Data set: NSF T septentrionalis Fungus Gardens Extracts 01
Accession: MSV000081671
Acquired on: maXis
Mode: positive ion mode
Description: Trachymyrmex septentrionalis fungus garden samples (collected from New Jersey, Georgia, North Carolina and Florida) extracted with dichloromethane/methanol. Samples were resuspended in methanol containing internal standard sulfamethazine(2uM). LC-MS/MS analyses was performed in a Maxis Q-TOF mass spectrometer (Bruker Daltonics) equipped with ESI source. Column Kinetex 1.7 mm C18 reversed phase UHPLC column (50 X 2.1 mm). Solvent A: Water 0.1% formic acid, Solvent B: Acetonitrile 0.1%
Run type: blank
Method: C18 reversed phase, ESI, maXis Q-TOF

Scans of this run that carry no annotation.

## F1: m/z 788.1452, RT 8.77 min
mz_values = [184.0728,185.0768,186.0817,358.0625,400.7756,500.6701,784.5722,785.1469,785.5723,785.6059,786.1451,786.6095,788.1461]
intensity_values = [100,17,5,2,2,2,3,58,2,2,54,4,35]

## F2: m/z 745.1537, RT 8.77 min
mz_values = [184.0725,223.0619,239.0967,355.0677,400.9835,401.9887,418.9996,475.9998,534.9653,535.9803,601.5168,603.5347,604.5382,607.5610]
intensity_values = [28,28,29,34,70,23,24,35,43,23,100,56,22,21]

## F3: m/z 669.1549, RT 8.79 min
mz_values = [225.0404,227.0308,239.2314,281.0497,285.0111,286.0111,299.0623,301.0589,341.0135,355.0695,356.0614,357.0724,359.0258,367.2933]
intensity_values = [21,13,12,29,42,15,80,19,18,100,14,31,21,18]

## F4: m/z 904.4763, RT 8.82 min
mz_values = [220.0688,305.9809,306.9911,322.0113,322.2498,481.2461,493.4446,575.2687,607.2405,624.2662,760.4609,800.3799,901.6000,904.4669]
intensity_values = [18,100,34,18,18,17,20,26,22,19,17,18,16,52]

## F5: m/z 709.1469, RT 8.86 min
mz_values = [239.1407,299.0550,355.1269,356.0977,357.0663,375.3018,417.2990,429.0888,430.0835,533.3330,611.4877,622.6022,707.4578,709.1454]
intensity_values = [12,13,13,12,11,11,12,12,14,14,13,12,19,100]

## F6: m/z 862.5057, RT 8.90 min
mz_values = [281.2286,282.8352,317.2528,569.5253,599.5153,621.4875,682.0472,745.4867,746.4844,804.5428,805.5541,859.1636,860.1661,860.2659]
intensity_values = [19,18,18,17,19,41,18,59,42,90,45,40,100,17]

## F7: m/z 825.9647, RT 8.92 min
mz_values = [191.0569,262.2525,307.9976,355.0824,361.3072,521.3884,617.6088,664.4756,712.9728,759.6688,761.5000,823.5800,823.6605,825.9662]
intensity_values = [14,15,16,17,15,14,16,15,15,17,22,19,24,100]

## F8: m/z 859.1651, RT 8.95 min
mz_values = [228.1270,283.0179,417.0273,418.9942,476.0058,477.0024,482.0958,492.0861,599.4988,621.4916,745.4874,804.5536,857.6038,859.1687]
intensity_values = [8,22,7,8,7,7,7,10,28,19,11,24,8,100]

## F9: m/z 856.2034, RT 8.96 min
mz_values = [223.0637,248.2377,261.1649,284.0196,341.0194,371.0959,415.0525,418.9948,429.0881,444.3242,550.0310,593.5616,600.5142,853.5501]
intensity_values = [97,73,63,63,98,98,73,100,97,78,71,67,73,64]

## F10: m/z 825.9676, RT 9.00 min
mz_values = [221.2239,315.1959,343.9000,346.0524,498.3542,535.7242,595.5233,621.4911,722.4683,763.6638,763.9323,765.4750,823.5712,825.9613]
intensity_values = [13,12,12,11,11,17,13,11,12,12,12,11,12,100]

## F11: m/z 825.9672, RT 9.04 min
mz_values = [184.0729,249.0743,274.9665,407.2434,460.9427,474.7628,561.4290,575.5099,720.1263,763.6569,780.6484,823.0178,823.5916,825.9672]
intensity_values = [6,9,8,10,8,10,6,11,7,9,7,7,9,100]

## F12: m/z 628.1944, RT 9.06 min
mz_values = [223.0632,225.0432,266.9997,281.0507,285.0098,286.0110,299.0609,300.0618,341.0172,355.0694,356.0708,357.0690,359.0285,373.0797]
intensity_values = [38,29,15,14,34,11,51,15,12,100,30,19,30,7]

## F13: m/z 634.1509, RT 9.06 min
mz_values = [223.0620,225.0535,227.0387,283.0490,285.0113,287.0092,299.0601,300.0610,301.0598,355.0701,356.0699,357.0712,358.0650,634.1513]
intensity_values = [5,8,4,4,4,8,7,5,10,7,9,15,7,100]

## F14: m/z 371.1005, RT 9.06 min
mz_values = [208.0371,225.0442,252.9617,266.9966,268.9787,280.0082,281.0490,282.0511,285.0093,286.0133,287.0064,299.0607,303.0176,313.1943]
intensity_values = [6,6,6,28,20,5,18,7,100,18,14,29,13,6]

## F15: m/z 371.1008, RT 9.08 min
mz_values = [225.0407,227.0191,266.9977,267.9955,268.9808,281.0518,283.0305,285.0103,286.0094,287.0101,299.0608,300.0577,303.0172,304.0240]
intensity_values = [7,9,53,12,30,28,10,100,21,12,50,11,14,8]

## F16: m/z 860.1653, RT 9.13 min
mz_values = [207.0284,223.0623,283.0135,285.0120,341.0193,355.0736,357.0800,361.0233,416.0360,418.0344,419.0333,621.4746,745.4810,860.1636]
intensity_values = [5,7,7,5,5,6,6,6,6,7,5,8,8,100]

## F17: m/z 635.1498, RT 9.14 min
mz_values = [232.9913,247.2453,285.0166,287.0138,288.0060,290.0048,356.2120,417.2548,601.2961,633.1484,633.2371,633.3840,633.6198,635.1535]
intensity_values = [6,5,5,9,5,5,5,5,6,100,6,5,7,30]

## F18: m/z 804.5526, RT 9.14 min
mz_values = [239.1101,256.9658,284.8109,575.5084,599.5119,600.5041,621.4832,622.4910,623.4987,717.4713,718.4484,745.4751,746.4858,804.5562]
intensity_values = [14,14,14,15,25,18,100,39,24,18,17,59,25,77]

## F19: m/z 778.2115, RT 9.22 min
mz_values = [184.0731,223.0627,225.0441,281.0516,299.0614,300.0633,301.0601,355.0704,356.0704,357.0688,359.0264,371.1012,429.0897,693.9922]
intensity_values = [100,51,20,16,58,23,12,84,26,16,23,12,33,21]

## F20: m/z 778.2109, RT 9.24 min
mz_values = [184.0723,223.0633,225.0448,281.0497,299.0605,301.0590,341.0201,355.0693,356.0704,357.0666,359.0276,360.0234,429.0899,430.0836]
intensity_values = [67,58,22,19,58,14,14,100,26,27,31,12,41,17]

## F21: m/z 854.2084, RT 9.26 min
mz_values = [223.0628,299.0617,341.0171,355.0680,356.0714,357.0491,359.0277,360.0320,400.9856,415.0358,416.0351,417.0381,489.0597,808.0010]
intensity_values = [28,30,32,57,23,50,100,22,19,83,39,19,20,44]

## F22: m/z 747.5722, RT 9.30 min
mz_values = [184.0726,185.0788,195.0102,336.1634,355.0709,359.0251,576.4987,603.5341,604.5314,605.5395,608.5739,690.6007,745.5558,747.5723]
intensity_values = [33,13,11,13,16,24,11,24,12,21,12,13,34,100]

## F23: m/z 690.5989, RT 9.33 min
mz_values = [184.0757,264.2773,313.2730,314.2777,337.2691,337.3288,393.3102,418.9954,423.3864,549.4992,573.4917,575.5069,576.5108,690.5906]
intensity_values = [9,12,9,15,11,8,10,9,9,9,11,25,14,100]

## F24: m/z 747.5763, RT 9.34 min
mz_values = [184.0710,194.9994,225.0453,603.5313,604.5267,605.5476,607.5640,608.5573,635.4670,636.4541,690.5978,691.6072,745.5518,747.5737]
intensity_values = [15,6,5,16,10,7,8,5,6,7,10,4,7,100]

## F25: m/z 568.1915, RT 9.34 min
mz_values = [223.0632,224.0683,225.0523,237.0810,238.0818,281.0479,283.0356,285.0131,286.0128,299.0620,300.0655,355.0660,359.0247,415.0488]
intensity_values = [22,11,23,100,19,26,10,31,10,91,11,63,13,10]

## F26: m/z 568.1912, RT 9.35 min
mz_values = [223.0635,225.0411,237.0791,238.0785,267.0002,281.0505,285.0097,286.0165,299.0615,300.0634,344.9743,355.0704,356.0688,359.0283]
intensity_values = [27,35,86,24,14,23,18,10,100,17,12,62,21,18]

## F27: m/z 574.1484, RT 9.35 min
mz_values = [238.0838,240.0847,253.2094,254.8808,288.0053,301.0578,302.0460,302.0721,347.7866,350.2022,362.0331,416.3151,462.1548,574.1426]
intensity_values = [19,18,12,12,11,23,16,18,13,12,13,12,16,100]

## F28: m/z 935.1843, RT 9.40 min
mz_values = [206.0570,227.1878,305.9757,403.9805,566.0459,575.5028,692.6871,805.5566,829.5434,931.6973,932.6815,933.1801,933.2999,935.1802]
intensity_values = [9,8,13,11,9,8,9,14,8,9,13,100,9,85]

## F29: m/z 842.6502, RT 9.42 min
mz_values = [319.2639,369.2319,381.0536,424.3449,446.1729,456.4037,468.1595,490.3887,492.1449,492.2497,642.9938,724.4973,840.6348,842.6527]
intensity_values = [13,10,14,12,12,10,11,12,12,13,11,14,10,100]

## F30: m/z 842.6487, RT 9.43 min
mz_values = [184.0742,203.1032,336.1414,355.0921,475.1441,579.5240,603.3641,664.6299,666.6463,720.5369,730.5163,759.0301,840.6406,842.6565]
intensity_values = [31,16,19,17,17,17,20,17,30,18,22,21,54,100]

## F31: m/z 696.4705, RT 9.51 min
mz_values = [233.1731,315.2695,439.3643,575.5094,597.4877,598.4852,599.5018,600.5131,680.6098,693.1134,693.4579,693.6418,694.1188,694.6218]
intensity_values = [22,49,34,43,64,25,67,26,43,52,24,31,100,37]

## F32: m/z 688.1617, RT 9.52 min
mz_values = [299.0684,355.0710,356.0657,357.0540,400.9860,415.0306,476.0043,489.0520,490.0570,530.5317,548.5372,575.5004,576.5098,589.5143]
intensity_values = [40,43,49,46,42,57,41,46,35,43,100,72,48,48]

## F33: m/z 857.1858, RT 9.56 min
mz_values = [223.0644,281.0575,285.0051,297.0873,299.0621,355.0746,356.0696,357.0696,358.0651,359.0354,361.0240,372.1030,373.0972,857.1859]
intensity_values = [14,8,17,8,15,25,18,22,8,12,8,8,9,100]

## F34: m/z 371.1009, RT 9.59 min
mz_values = [225.0398,250.9628,265.0632,266.9964,268.0058,281.0480,282.0462,283.0263,285.0090,286.0065,287.0076,299.0645,301.0557,303.0170]
intensity_values = [14,11,10,63,9,14,18,14,100,32,14,56,9,21]

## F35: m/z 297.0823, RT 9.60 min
mz_values = [207.0296,225.0450,227.0744,248.9866,265.0197,266.9990,267.9999,268.9940,281.0571,282.0483,282.2899,283.0318,284.0308,285.0312]
intensity_values = [22,22,20,25,100,81,39,17,40,32,19,85,14,51]

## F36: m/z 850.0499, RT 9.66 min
mz_values = [223.0627,225.0411,281.0466,299.0641,341.0189,355.0705,356.0672,359.0312,371.1012,429.0863,678.5967,679.5950,807.9991,809.0031]
intensity_values = [13,4,3,7,3,18,7,7,5,14,8,4,100,17]

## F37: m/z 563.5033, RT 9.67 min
mz_values = [191.1030,253.9855,271.1551,282.2773,283.2837,299.3085,309.3239,310.3111,311.3181,312.3207,327.3351,445.3194,456.2046,515.3016]
intensity_values = [7,10,7,100,15,18,22,86,17,8,14,8,7,8]

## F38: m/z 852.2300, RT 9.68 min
mz_values = [223.0645,225.0414,281.0505,299.0621,300.0632,355.0699,356.0710,357.0664,359.0278,371.0997,429.0900,430.0874,807.9990,809.0087]
intensity_values = [54,18,19,61,23,100,32,19,26,13,46,18,85,15]

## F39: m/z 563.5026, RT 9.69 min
mz_values = [195.1043,246.0724,282.2778,283.2809,294.2101,309.3215,310.3094,311.3196,327.3350,345.3551,397.2852,417.4131,457.4651,529.4940]
intensity_values = [6,5,55,8,6,19,100,9,16,6,6,6,9,5]

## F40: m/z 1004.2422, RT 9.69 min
mz_values = [225.0418,299.0601,355.0662,356.0721,415.0356,419.9959,429.0865,430.0838,475.0035,489.0593,490.0549,491.0559,563.0673,565.0788]
intensity_values = [20,19,100,30,58,17,24,21,26,42,19,20,22,25]

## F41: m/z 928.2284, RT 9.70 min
mz_values = [223.0634,299.0599,341.0184,355.0689,356.0691,357.0530,359.0280,360.0263,371.0999,415.0370,416.0392,429.0900,489.0515,924.0154]
intensity_values = [40,38,40,100,35,85,91,33,28,87,32,23,37,40]

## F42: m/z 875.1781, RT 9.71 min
mz_values = [239.0936,299.0617,355.0724,360.0265,401.9942,415.0326,421.3112,460.9502,549.0209,593.2745,609.9899,871.5707,872.5849,873.5955]
intensity_values = [24,68,71,39,26,33,23,30,25,100,27,33,56,22]

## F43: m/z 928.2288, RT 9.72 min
mz_values = [341.0128,355.0717,357.0492,359.0320,360.0312,371.1039,415.0331,416.0315,429.0882,431.0769,475.0040,489.0565,924.0131,925.0226]
intensity_values = [30,68,67,36,42,43,90,33,28,29,29,34,100,51]

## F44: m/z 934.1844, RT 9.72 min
mz_values = [239.1022,261.2247,299.0849,327.9820,345.9758,355.0702,357.0621,361.0385,416.0435,423.3570,454.3242,490.0555,567.2500,934.1859]
intensity_values = [15,14,13,14,14,17,13,24,14,15,14,21,13,100]

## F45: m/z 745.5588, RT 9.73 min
mz_values = [184.0694,189.1882,195.0064,246.1398,263.2314,380.1820,418.9962,601.5234,603.5347,604.5352,605.5394,633.4357,742.5150,745.5595]
intensity_values = [10,9,13,10,11,11,8,14,24,12,13,29,8,100]

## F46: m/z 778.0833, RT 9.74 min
mz_values = [184.0758,283.0652,305.1480,347.2917,349.2945,576.5013,591.5189,613.5475,633.5696,660.5688,693.9911,695.0082,757.6658,774.4969]
intensity_values = [30,8,15,8,13,11,9,10,11,10,100,12,11,11]

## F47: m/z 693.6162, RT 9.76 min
mz_values = [187.1420,211.1438,269.2269,315.2695,405.3510,406.3604,408.3712,575.5005,576.4968,577.5134,597.4861,674.6830,691.5076,693.6157]
intensity_values = [25,24,24,41,24,29,30,100,31,62,34,24,28,42]

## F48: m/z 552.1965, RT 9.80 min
mz_values = [207.0317,223.0617,225.0425,285.0084,286.0080,299.0618,300.0615,301.0609,341.0151,355.0696,356.0686,357.0721,359.0267,360.0337]
intensity_values = [14,43,53,62,16,100,34,16,17,74,21,26,22,17]

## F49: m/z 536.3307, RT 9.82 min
mz_values = [191.1094,253.0413,254.0363,269.9774,282.2784,284.2852,295.2113,309.1079,310.1056,341.0202,365.1621,366.1769,423.3610,507.8784]
intensity_values = [10,47,20,16,40,10,12,100,15,13,97,19,11,10]

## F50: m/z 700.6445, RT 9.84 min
mz_values = [264.2706,265.2643,282.2804,299.0585,300.2944,355.0699,356.0737,359.0329,575.4981,600.5159,646.6182,647.6085,664.6239,682.6244]
intensity_values = [58,17,100,19,31,18,18,19,16,17,24,17,26,52]

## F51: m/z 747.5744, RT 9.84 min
mz_values = [169.0455,221.0847,340.2931,418.9926,575.5211,604.5331,605.5385,633.4294,635.4517,683.5897,732.6516,745.5616,745.6603,747.5703]
intensity_values = [4,4,6,4,6,6,8,5,14,4,4,24,4,100]

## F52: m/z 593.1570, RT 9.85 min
mz_values = [221.0835,239.0939,266.9977,281.0521,285.0090,287.0046,299.0607,300.0627,355.0701,356.0670,357.0746,400.9846,418.9953,420.0013]
intensity_values = [17,41,35,20,100,12,55,12,55,13,12,30,16,13]

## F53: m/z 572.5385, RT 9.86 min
mz_values = [203.1869,210.0743,214.9854,255.2390,281.2932,452.4834,478.4947,502.4448,511.4083,529.4177,545.9799,570.4285,570.5098,572.5406]
intensity_values = [7,7,10,7,6,13,7,5,7,6,7,5,6,100]

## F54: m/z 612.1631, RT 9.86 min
mz_values = [223.0627,224.0639,225.0426,227.0241,239.0977,266.9997,281.0550,282.0479,285.0099,299.0620,300.0638,355.0710,356.0693,357.0610]
intensity_values = [43,10,57,11,15,12,41,13,39,84,26,100,46,15]

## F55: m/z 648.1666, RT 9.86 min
mz_values = [237.0741,238.0775,239.0803,268.9923,287.0097,301.0564,344.0197,355.0676,356.0681,357.0655,361.0244,363.0214,646.6333,648.1628]
intensity_values = [64,39,24,27,54,25,29,34,41,69,34,24,28,100]

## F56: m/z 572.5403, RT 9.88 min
mz_values = [176.0728,197.1905,233.1119,234.0774,239.0776,352.3094,361.2705,454.9370,459.3264,478.4985,569.4558,569.4884,570.6383,572.5389]
intensity_values = [9,7,7,6,7,5,5,4,6,6,5,5,6,100]

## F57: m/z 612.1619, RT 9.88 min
mz_values = [223.0645,225.0429,226.0416,227.0388,239.0960,266.9983,281.0531,285.0098,299.0601,300.0623,355.0662,356.0696,357.0779,418.9919]
intensity_values = [32,40,18,40,22,22,42,31,100,27,72,35,25,18]

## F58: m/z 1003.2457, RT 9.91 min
mz_values = [355.0712,356.0709,357.0569,359.0279,400.9876,415.0343,416.0515,417.0340,418.9887,419.9933,431.0755,475.0005,489.0547,491.0493]
intensity_values = [93,39,51,85,35,100,42,34,51,33,40,46,64,42]

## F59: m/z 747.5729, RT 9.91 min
mz_values = [227.0155,241.0664,299.0631,437.3324,459.3419,591.4980,603.5305,607.5621,633.4285,635.4541,744.5368,745.4566,745.5523,747.5767]
intensity_values = [6,9,6,6,7,8,8,12,30,10,7,9,60,100]

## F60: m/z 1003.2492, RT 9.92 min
mz_values = [223.0632,239.0921,355.0694,356.0700,357.0555,359.0275,415.0365,416.0280,418.9926,429.0851,431.0766,475.0036,489.0494,563.0816]
intensity_values = [38,21,58,26,27,46,100,26,34,29,23,45,29,28]

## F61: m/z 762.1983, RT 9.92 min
mz_values = [184.0726,223.0646,239.0916,247.0829,282.0462,300.0662,355.0778,373.0885,401.9781,418.9922,489.0551,575.4965,576.4988,591.4971]
intensity_values = [100,32,20,22,29,25,41,24,19,24,26,66,58,22]

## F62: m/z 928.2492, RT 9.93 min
mz_values = [223.0661,281.0545,285.0090,299.0614,301.0684,341.0145,355.0683,356.0709,357.0648,359.0305,372.1033,429.0862,430.0894,924.0167]
intensity_values = [18,15,15,24,14,19,100,51,32,20,15,21,19,24]

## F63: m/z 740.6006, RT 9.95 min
mz_values = [193.0718,195.0639,221.0171,239.0526,241.0670,259.1559,273.2272,281.0593,521.3140,552.4872,569.4649,665.4666,695.9928,736.5101]
intensity_values = [11,19,12,100,26,9,9,9,9,11,9,9,10,9]

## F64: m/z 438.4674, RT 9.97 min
mz_values = [207.0602,240.0973,246.0240,276.0477,302.1288,304.0909,324.2275,326.3524,330.0562,357.1386,392.2223,418.2622,438.4643]
intensity_values = [9,8,6,9,12,9,7,6,6,8,7,9,100]

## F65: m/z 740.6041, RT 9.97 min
mz_values = [195.0671,221.0458,239.0552,240.0560,241.0667,288.2308,292.2335,299.0651,315.2179,336.2218,341.0309,388.0642,603.5321,736.6279]
intensity_values = [11,22,100,21,19,10,10,11,11,10,13,10,15,11]

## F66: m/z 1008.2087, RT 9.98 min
mz_values = [223.0625,299.0562,355.0715,356.0690,357.0630,359.0398,373.0849,415.0356,416.0372,418.0326,421.9951,431.0823,492.0544,1008.2104]
intensity_values = [23,18,20,31,21,32,15,45,40,25,17,21,16,100]

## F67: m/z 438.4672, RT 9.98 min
mz_values = [175.1109,215.0141,217.1325,238.0831,244.0071,244.0283,272.0404,281.1711,333.0909,342.1244,369.1317,392.3120,393.2602,438.4666]
intensity_values = [9,9,9,14,8,10,13,8,10,13,11,11,11,100]

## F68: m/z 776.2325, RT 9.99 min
mz_values = [223.0634,225.0435,281.0513,285.0096,299.0619,300.0627,341.0174,355.0692,356.0712,357.0683,359.0285,360.0287,371.1010,429.0867]
intensity_values = [22,12,19,19,37,12,17,100,31,19,38,10,18,20]

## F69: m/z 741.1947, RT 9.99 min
mz_values = [225.0413,239.0554,239.0956,281.0526,282.0489,299.0612,300.0621,301.0609,341.0205,344.9774,355.0721,359.0285,360.0345,415.0351]
intensity_values = [26,20,26,30,15,100,29,14,13,18,22,62,13,33]

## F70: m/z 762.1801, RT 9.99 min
mz_values = [184.0731,239.0951,281.0492,299.0617,300.0604,341.0146,355.0702,357.0665,359.0282,360.0293,361.0255,415.0367,416.0369,429.0859]
intensity_values = [23,21,43,100,36,39,55,29,66,18,26,28,17,18]

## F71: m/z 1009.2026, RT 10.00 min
mz_values = [225.0414,299.0594,326.3318,355.0673,357.0694,359.0372,396.3659,415.0288,417.0547,489.0428,497.3186,507.6758,1007.2092,1009.2099]
intensity_values = [22,19,14,21,16,30,13,17,21,19,15,13,100,55]

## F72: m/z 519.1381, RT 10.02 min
mz_values = [225.0436,239.0964,265.0177,281.0507,282.0503,283.0323,299.0621,300.0607,301.0623,326.9665,327.9669,344.9746,345.9794,359.0312]
intensity_values = [9,16,5,30,10,10,100,34,15,17,12,20,16,12]

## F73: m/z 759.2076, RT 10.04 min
mz_values = [184.0739,223.0632,239.0934,281.0492,285.0088,299.0600,341.0147,355.0712,356.0703,359.0305,360.0296,415.0376,417.0391,429.0835]
intensity_values = [24,22,23,45,27,100,22,66,25,70,29,31,15,33]

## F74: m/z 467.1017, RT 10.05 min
mz_values = [223.0668,225.0472,226.0467,227.0403,281.0489,283.0406,299.0653,343.0189,346.0182,359.0234,360.0407,361.0228,362.0319,467.1013]
intensity_values = [10,11,13,10,5,6,5,19,6,8,6,25,9,100]

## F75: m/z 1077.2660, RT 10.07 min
mz_values = [281.0475,299.0622,355.0682,356.0683,357.0611,359.0310,371.1014,415.0370,429.0936,474.9993,476.9987,489.0529,563.0762,564.0697]
intensity_values = [32,31,100,30,24,21,46,44,40,22,30,32,51,43]

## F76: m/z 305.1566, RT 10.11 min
mz_values = [170.9973,210.8828,235.8994,305.1551]
intensity_values = [21,7,9,100]

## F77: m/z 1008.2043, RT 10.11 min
mz_values = [341.0190,355.0744,356.0685,359.0320,371.0983,372.1002,415.0329,416.0424,417.0298,418.0327,429.0890,490.0566,491.0513,1008.2133]
intensity_values = [13,30,22,19,21,14,26,17,21,13,16,12,13,100]

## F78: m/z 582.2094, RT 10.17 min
mz_values = [208.0852,223.0654,225.0385,237.0806,238.0813,239.0774,297.2894,306.1977,311.1074,312.1794,324.2867,328.3410,416.2481,578.3246]
intensity_values = [6,9,9,100,35,14,6,7,9,7,10,6,7,6]

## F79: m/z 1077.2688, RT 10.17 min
mz_values = [223.0650,224.0668,239.0970,299.0634,355.0698,356.0724,357.0731,359.0265,371.0995,373.0844,400.9847,415.0421,429.0867,489.0608]
intensity_values = [22,14,15,29,100,41,25,23,41,19,15,21,54,20]

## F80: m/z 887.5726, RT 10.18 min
mz_values = [184.0764,573.4849,591.2571,592.2598,593.2806,608.2692,609.2700,610.2715,611.2803,720.6689,722.6354,723.6296,885.5573,887.5671]
intensity_values = [11,16,39,13,12,39,74,19,11,13,14,13,16,100]

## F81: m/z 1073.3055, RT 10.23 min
mz_values = [223.0630,299.0717,341.0191,342.0120,355.0663,356.0722,357.0643,359.0281,371.1002,372.1051,429.0908,430.0917,580.1048,903.7476]
intensity_values = [31,35,23,20,100,72,35,52,75,41,36,47,22,30]

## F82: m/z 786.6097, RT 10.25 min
mz_values = [184.0735,197.0950,201.1591,213.0896,238.2163,241.1905,257.0879,258.0044,364.2506,378.9666,564.4739,575.5290,671.5916,751.5931]
intensity_values = [100,10,14,10,14,17,11,11,11,10,14,12,11,12]

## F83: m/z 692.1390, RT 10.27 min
mz_values = [223.0637,226.0424,285.0085,299.0622,300.0599,301.0566,303.0504,356.0675,357.0668,358.0678,360.0346,551.5169,575.5087,692.1414]
intensity_values = [20,17,13,13,15,28,11,13,27,23,11,12,28,100]

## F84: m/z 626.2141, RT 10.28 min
mz_values = [223.0635,225.0433,266.9980,281.0519,285.0096,299.0616,300.0621,301.0573,341.0175,355.0694,356.0708,357.0679,359.0279,360.0287]
intensity_values = [30,35,18,15,33,73,21,11,12,100,27,16,32,13]

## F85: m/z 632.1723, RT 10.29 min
mz_values = [224.0632,225.0433,265.1879,286.0105,287.0076,288.0087,299.0721,302.0619,303.0591,355.0654,356.0698,357.0696,358.0720,632.1722]
intensity_values = [39,40,60,55,66,39,65,50,51,72,56,97,76,100]

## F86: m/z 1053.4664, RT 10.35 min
mz_values = [355.0679,359.0270,547.2305,548.2322,554.0388,606.2536,607.2521,608.2578,609.2584,857.5561,885.5563,886.5613,887.5609,887.5912]
intensity_values = [8,6,20,6,6,6,64,19,12,10,100,66,13,11]

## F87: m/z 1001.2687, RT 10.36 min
mz_values = [281.0522,299.0620,300.0626,301.0663,355.0703,356.0706,357.0696,358.0708,359.0269,371.1026,373.0764,429.0868,430.0911,431.0848]
intensity_values = [16,38,17,9,100,32,16,16,23,37,11,29,10,10]

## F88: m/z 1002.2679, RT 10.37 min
mz_values = [223.0632,225.0430,281.0473,299.0618,300.0614,355.0715,356.0713,357.0697,359.0304,371.1038,372.1045,373.0890,429.0843,430.0862]
intensity_values = [19,16,16,63,27,100,48,20,38,21,15,23,40,28]

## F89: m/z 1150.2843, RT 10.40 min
mz_values = [299.0637,355.0724,356.0735,357.0667,371.0961,372.1058,415.0370,429.0859,430.0885,431.0873,489.0504,563.0785,579.1029,637.1021]
intensity_values = [30,100,49,26,61,27,44,75,21,23,56,26,21,24]

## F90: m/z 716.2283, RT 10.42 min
mz_values = [237.0784,303.0164,355.0724,356.0673,357.0683,359.0316,433.3096,434.3069,435.3121,575.4930,576.5117,577.5106,713.5476,714.5524]
intensity_values = [69,20,80,29,22,49,100,53,29,25,23,33,89,31]

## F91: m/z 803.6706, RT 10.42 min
mz_values = [196.0811,237.0785,256.9592,281.0520,285.0062,299.2688,341.0178,406.3158,415.0294,623.5089,659.6337,704.6107,801.6546,803.6729]
intensity_values = [7,11,12,9,9,9,8,8,13,9,7,8,25,100]
